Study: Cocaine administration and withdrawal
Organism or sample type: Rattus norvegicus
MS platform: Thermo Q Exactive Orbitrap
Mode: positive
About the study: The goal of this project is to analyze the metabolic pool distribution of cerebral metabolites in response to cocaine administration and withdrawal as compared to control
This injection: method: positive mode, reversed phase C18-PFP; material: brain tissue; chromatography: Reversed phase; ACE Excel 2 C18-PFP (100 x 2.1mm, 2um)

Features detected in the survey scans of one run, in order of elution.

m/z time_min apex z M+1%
283.3 5.14 9.2e4 - -
244.1 5.14 8.2e4 - -
243.2 5.14 5.2e4 - -
621.6 5.14 4.9e4 1 35
275.1 5.14 3.7e4 - -
230.1 5.14 3.4e4 - -
616.3 5.15 3.1e4 - -
265.2 5.15 7.0e4 1 29
225.1 5.15 6.8e4 1 26
259.3 5.15 4.3e4 - -
428.3 5.15 2.8e4 - -
242.3 5.15 2.7e4 - -
328.2 5.15 2.7e4 - -
354.2 5.16 8.5e4 - -
359.3 5.16 8.3e4 - -
355.2 5.16 5.0e4 - -
236.1 5.16 4.7e4 - -
647.5 5.16 3.9e4 - -
344.0 5.16 3.5e4 - -
327.2 5.16 3.4e4 - -
237.2 5.16 2.9e4 - -
383.1 5.17 7.5e4 - -
648.3 5.17 5.8e4 - -
669.3 5.17 5.3e4 - -
456.0 5.17 5.0e4 - -
646.4 5.17 3.8e4 - -
377.1 5.17 3.7e4 - -
384.1 5.17 3.6e4 - -
345.2 5.17 3.6e4 - -
575.3 5.17 3.5e4 - -
378.0 5.17 3.4e4 - -
136.2 5.17 2.7e4 - -
668.3 5.17 2.7e4 - -
200.9 5.17 1.0e5 - -
466.1 5.17 6.4e4 - -
393.3 5.17 4.1e4 - -
382.3 5.17 3.7e4 - -
193.1 5.17 2.7e4 - -
331.4 5.18 1.2e5 - -
297.2 5.18 7.2e4 - -
320.1 5.18 6.4e4 - -
574.1 5.18 3.7e4 - -
471.4 5.18 3.3e4 - -
612.1 5.19 1.1e5 1 51
235.2 5.19 1.1e5 - -
105.0 5.19 8.6e4 1 11
650.5 5.19 6.0e4 - -
294.0 5.19 4.1e4 - -
414.9 5.19 3.5e4 - -
305.4 5.19 3.4e4 - -
376.2 5.19 3.1e4 - -
240.2 5.19 2.9e4 - -
642.2 5.19 7.2e4 1 62
617.5 5.19 4.9e4 - -
611.4 5.19 4.5e4 - -
343.2 5.19 4.1e4 - -
679.5 5.19 3.8e4 - -
426.2 5.20 1.1e5 1 34
342.0 5.20 1.0e5 - -
341.3 5.20 3.6e4 - -
534.1 5.20 3.3e4 - -
431.3 5.20 3.0e4 1 35
457.5 5.20 2.9e4 - -
281.2 5.22 5.3e4 - -
298.2 5.22 4.8e4 - -
533.2 5.22 2.9e4 - -
360.0 5.22 6.7e4 - -
365.2 5.22 4.7e4 - -
314.1 5.23 1.0e5 - -
198.1 5.23 9.3e4 - -
191.2 5.23 5.8e4 - -
319.3 5.23 5.5e4 - -
590.0 5.23 5.0e4 - -
315.2 5.23 3.7e4 - -
268.9 5.23 3.3e4 - -
262.1 5.24 5.8e4 - -
337.3 5.24 4.8e4 - -
276.0 5.24 3.4e4 - -
274.1 5.24 3.4e4 - -
268.2 5.25 7.3e4 - -
441.4 5.25 3.4e4 - -
737.7 5.25 3.3e4 - -
95.2 5.25 3.1e4 - -
461.3 5.25 1.1e5 1 25
429.4 5.25 5.7e4 - -
612.7 5.25 4.2e4 - -
406.2 5.25 3.2e4 - -
367.5 5.25 3.2e4 - -
442.3 5.25 2.7e4 - -
463.2 5.26 6.9e4 1 41
389.0 5.26 6.4e4 - -
445.3 5.26 6.0e4 - -
392.3 5.26 4.7e4 - -
420.1 5.26 4.6e4 - -
422.2 5.26 4.5e4 - -
390.0 5.26 3.7e4 - -
450.1 5.26 3.5e4 - -
465.3 5.26 2.9e4 - -
645.8 5.27 3.9e4 - -
271.3 5.27 8.3e4 - -
